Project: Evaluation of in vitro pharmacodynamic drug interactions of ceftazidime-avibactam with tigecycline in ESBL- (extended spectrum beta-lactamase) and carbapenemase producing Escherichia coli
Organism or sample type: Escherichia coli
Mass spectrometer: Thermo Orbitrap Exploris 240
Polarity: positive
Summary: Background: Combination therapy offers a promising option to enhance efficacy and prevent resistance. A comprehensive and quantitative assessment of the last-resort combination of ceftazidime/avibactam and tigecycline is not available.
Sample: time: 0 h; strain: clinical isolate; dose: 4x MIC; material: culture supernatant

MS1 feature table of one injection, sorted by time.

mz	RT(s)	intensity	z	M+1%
252.1474	172	3.9e6	-	-
120.0806	172	2.2e6	1	14
247.1188	172	1.8e6	1	19
156.1130	172	1.5e6	-	-
539.3179	172	1.2e6	1	48
306.1082	173	2.1e6	1	22
231.1624	173	1.7e6	-	-
288.0976	173	1.1e6	-	-
164.0704	173	7.2e5	-	-
183.1490	174	8.7e5	-	-
88.0868	174	6.6e5	-	-
721.3867	175	2.0e6	1	34
558.3277	175	1.9e6	1	39
229.1473	175	1.2e6	-	-
272.1391	175	6.7e5	-	-
251.1568	175	2.7e6	-	-
251.1420	175	2.1e6	-	-
388.2076	176	6.4e5	-	-
130.0497	177	1.9e6	-	-
267.1614	177	8.0e5	-	-
240.1018	178	7.1e6	1	17
408.2491	178	6.8e6	1	24
350.2073	178	5.9e6	-	-
644.3758	178	2.5e6	1	37
701.4072	178	1.5e6	-	-
209.1283	178	9.7e5	-	-
741.4288	178	9.0e5	1	51
721.4486	178	8.4e5	1	63
231.1621	179	1.4e6	-	-
378.2133	179	1.3e6	1	25
229.1470	179	1.1e6	-	-
206.1174	179	7.9e5	-	-
719.4326	179	7.7e5	-	-
416.2152	179	6.7e5	-	-
658.3923	179	6.4e5	-	-
85.0759	180	1.5e6	-	-
245.1283	180	1.2e6	1	19
735.3911	180	1.1e6	1	46
120.0807	181	3.7e6	1	9
658.3788	181	1.3e6	1	31
351.2105	181	1.2e6	-	-
699.3910	181	1.1e6	-	-
580.3702	181	1.1e6	1	38
266.1512	181	7.8e5	-	-
656.3652	181	6.6e5	-	-
787.4586	181	6.6e5	-	-
261.0902	182	4.1e6	1	15
445.3019	182	2.5e6	-	-
622.3803	182	2.2e6	1	42
624.3968	182	1.2e6	1	33
362.2109	182	1.1e6	1	18
513.2678	182	9.6e5	1	27
521.1729	182	9.3e5	1	33
285.1343	183	4.9e6	-	-
235.1439	183	8.8e5	-	-
385.2807	184	1.1e6	-	-
265.1470	184	1.0e6	-	-
189.1021	184	9.7e5	-	-
607.3807	184	9.3e5	-	-
556.3333	185	1.3e6	-	-
420.1796	185	6.5e5	-	-
525.2703	186	2.8e6	1	33
231.1623	186	2.0e6	-	-
229.1472	186	1.6e6	-	-
286.1378	187	7.8e5	-	-
318.1446	187	6.6e5	-	-
287.1711	188	4.2e6	1	14
104.0527	188	1.0e6	-	-
396.1949	188	1.9e6	1	23
342.2134	188	1.7e6	1	21
229.1604	188	1.4e6	-	-
453.2164	188	6.8e5	1	28
320.1636	189	1.1e6	-	-
227.1252	189	9.4e5	-	-
429.2817	190	1.3e6	-	-
90.0548	191	2.8e6	-	-
104.0527	191	1.3e6	-	-
542.3543	191	7.7e5	1	35
273.1442	191	7.1e5	-	-
319.2054	191	6.6e5	-	-
415.2549	192	1.7e6	-	-
229.1475	192	1.2e6	-	-
217.1368	192	6.8e5	-	-
487.3123	193	1.2e6	-	-
120.0654	194	2.4e6	-	-
357.1655	194	1.6e6	1	19
229.1473	195	1.4e6	-	-
227.1753	195	1.1e6	-	-
619.3441	195	1.1e6	-	-
587.3283	195	7.1e5	-	-
229.1641	196	1.2e6	-	-
229.1487	196	1.1e6	-	-
313.1545	196	1.0e6	1	28
132.1018	198	7.7e6	-	-
655.4382	198	6.6e5	-	-
305.1492	199	2.2e6	1	21
104.1045	200	6.7e5	-	-
556.3699	201	3.1e6	1	30
249.0902	201	2.0e6	1	12
346.2335	201	1.7e6	1	25
185.1283	201	1.4e6	-	-
586.2865	201	1.2e6	-	-
641.4225	201	9.7e5	1	36
266.0439	201	9.2e5	-	-
186.0872	202	4.2e6	1	10
479.2531	202	8.0e5	-	-
558.3860	202	6.6e5	1	32
724.3538	202	6.4e5	1	44
70.0650	203	4.1e6	1	5
231.1624	203	3.3e6	-	-
726.3692	203	1.4e6	1	46
417.2164	203	1.3e6	-	-
60.0443	203	1.2e6	-	-
132.1017	204	8.3e6	-	-
293.6471	204	9.4e5	-	-
318.2291	204	8.4e5	-	-
643.4382	205	2.9e6	1	37
297.1265	206	7.0e6	1	16
104.1044	206	1.4e6	-	-
445.3019	206	1.1e6	-	-
634.3155	206	7.4e5	-	-
403.1498	207	5.8e6	1	23
413.2756	207	3.3e6	1	21
578.3546	207	1.6e6	-	-
231.2165	208	1.4e6	-	-
104.1210	208	7.3e5	-	-
584.3218	208	6.6e5	-	-
231.1862	208	6.3e5	-	-
171.1491	210	4.1e6	-	-
118.0861	210	3.1e6	-	-
359.1599	210	1.9e6	-	-
718.3650	210	7.1e5	1	67
631.4380	211	7.8e6	1	35
302.2073	211	2.9e6	-	-
105.1039	211	1.0e6	-	-
364.1866	211	8.7e5	-	-
316.2349	211	7.4e5	-	-
259.1652	212	1.3e6	-	-
73.0840	212	6.4e5	-	-
547.3893	213	4.4e6	-	-
213.1597	213	3.1e6	-	-
437.3694	213	2.6e6	1	25
231.1623	213	7.4e6	-	-
633.3123	213	2.6e6	-	-
121.0647	213	1.7e6	-	-
542.3906	213	9.0e5	-	-
270.1819	213	6.4e5	-	-
557.4016	214	1.6e6	1	28
231.1843	214	1.4e6	-	-
245.1282	214	1.2e6	-	-
229.0973	214	1.1e6	-	-
281.0987	214	1.1e6	-	-
317.2199	214	9.2e5	-	-
550.3342	215	4.2e6	1	28
651.4066	215	3.1e6	1	34
532.3699	215	1.8e6	1	36
138.0912	215	9.1e5	-	-
234.1777	215	9.1e5	-	-
579.3580	215	7.2e5	-	-
459.2599	216	3.7e6	1	23
338.2046	216	1.9e6	-	-
570.3029	216	1.2e6	-	-
400.2635	216	1.2e6	-	-
552.3501	216	6.9e5	-	-
156.0766	216	6.5e5	-	-
231.1799	217	3.3e6	1	14
219.1490	217	1.4e6	-	-
358.1735	217	1.0e6	-	-
231.1917	217	6.7e5	-	-
231.1822	218	2.4e6	1	19
585.4075	218	1.6e6	-	-
228.4182	218	1.1e6	-	-
399.2600	219	5.1e6	-	-
566.3544	219	4.6e6	1	31
247.1438	219	2.3e6	-	-
564.3386	219	1.9e6	1	33
482.2968	219	1.6e6	1	28
354.1788	219	1.4e6	-	-
497.2424	219	1.2e6	1	40
548.3917	219	9.6e5	-	-
104.1094	219	6.6e5	-	-
72.0794	220	4.2e6	-	-
270.1815	220	2.0e6	-	-
238.1376	220	2.0e6	-	-
629.4223	220	1.6e6	-	-
120.0806	220	1.4e6	-	-
374.1474	221	6.7e5	-	-
232.1672	222	7.1e6	1	11
231.1640	222	6.5e6	-	-
106.0497	222	8.2e5	-	-
67.5485	222	6.3e5	-	-
233.1741	223	4.5e6	-	-
228.4155	223	1.1e6	-	-
271.1894	224	4.1e6	1	9
461.2425	224	3.2e6	-	-
112.0868	224	3.2e6	1	11
200.1280	224	1.5e6	-	-
461.3331	224	1.5e6	1	24
87.0996	224	1.4e6	-	-
236.1158	224	1.2e6	-	-
